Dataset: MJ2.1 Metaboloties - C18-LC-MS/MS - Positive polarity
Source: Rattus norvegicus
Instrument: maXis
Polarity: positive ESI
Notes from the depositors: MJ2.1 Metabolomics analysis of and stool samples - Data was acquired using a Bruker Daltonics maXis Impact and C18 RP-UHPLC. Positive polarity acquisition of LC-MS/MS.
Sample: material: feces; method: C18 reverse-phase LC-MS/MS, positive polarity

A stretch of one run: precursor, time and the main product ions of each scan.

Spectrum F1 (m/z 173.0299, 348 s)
'90.903','4'
'97.007','2'
'99.003','13'
'122.019','60'
'131.930','4'
'132.003','16'
'148.977','8'
'149.941','16'
'150.014','100'
'173.030','3'

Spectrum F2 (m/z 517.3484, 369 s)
'68.928','6'
'171.111','7'
'196.103','8'
'396.428','9'
'517.351','100'

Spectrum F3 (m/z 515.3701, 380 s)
'56.983','2'
'187.112','11'
'208.167','2'
'217.107','3'
'345.240','3'
'497.359','73'
'498.366','10'
'515.376','100'

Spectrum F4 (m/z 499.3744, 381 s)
'329.245','13'
'331.262','2'
'347.256','7'
'354.072','1'
'376.126','1'
'481.371','3'
'499.379','100'

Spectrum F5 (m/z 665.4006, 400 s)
'52.007','5'
'118.911','4'
'137.935','4'
'248.961','5'
'266.949','5'
'331.190','5'
'333.201','5'
'337.176','11'
'351.215','23'
'353.173','17'
'636.315','5'
'665.394','100'

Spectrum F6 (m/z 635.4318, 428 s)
'149.096','100'
'150.100','3'
'245.154','10'
'263.164','15'
'337.254','4'
'355.263','10'
'373.274','8'

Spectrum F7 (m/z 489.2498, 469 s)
'62.922','6'
'95.979','6'
'181.053','9'
'201.878','7'
'213.042','26'
'217.036','14'
'227.058','16'
'231.053','14'
'263.058','29'
'267.051','8'
'277.072','7'
'281.102','12'
'293.709','7'
'295.119','9'
'297.136','9'
'351.182','35'
'353.197','10'
'394.898','8'
'467.493','7'
'489.252','100'

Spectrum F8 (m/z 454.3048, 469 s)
'101.023','3'
'158.034','3'
'236.921','3'
'319.261','16'
'454.301','100'

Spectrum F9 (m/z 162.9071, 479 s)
'65.908','20'
'105.033','100'
'113.964','34'
'117.980','25'
'121.956','31'
'121.969','21'
'122.072','77'
'136.087','22'

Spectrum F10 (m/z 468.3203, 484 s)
'91.073','1'
'96.029','1'
'144.936','1'
'172.049','8'
'173.057','1'
'213.090','1'
'319.261','17'
'320.263','1'
'429.666','1'
'468.321','100'

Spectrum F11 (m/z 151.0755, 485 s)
'78.999','6'
'87.004','20'
'88.004','100'
'96.009','3'
'97.009','83'
'106.015','7'
'109.076','3'
'110.071','3'
'111.020','24'
'113.964','5'
'115.964','17'
'116.972','3'
'120.026','3'
'131.974','3'
'133.975','14'
'134.071','3'
'138.980','10'
'151.075','3'

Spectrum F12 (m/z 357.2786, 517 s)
'72.007','7'
'74.938','8'
'81.070','7'
'109.133','7'
'115.964','100'
'127.029','7'
'133.974','49'
'151.001','8'
'161.133','7'
'270.917','7'
'310.900','10'
'357.279','28'

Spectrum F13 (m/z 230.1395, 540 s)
'58.066','3'
'118.949','7'
'120.965','10'
'121.973','36'
'136.960','5'
'148.087','16'
'149.072','4'
'165.963','43'
'184.889','43'
'230.141','100'
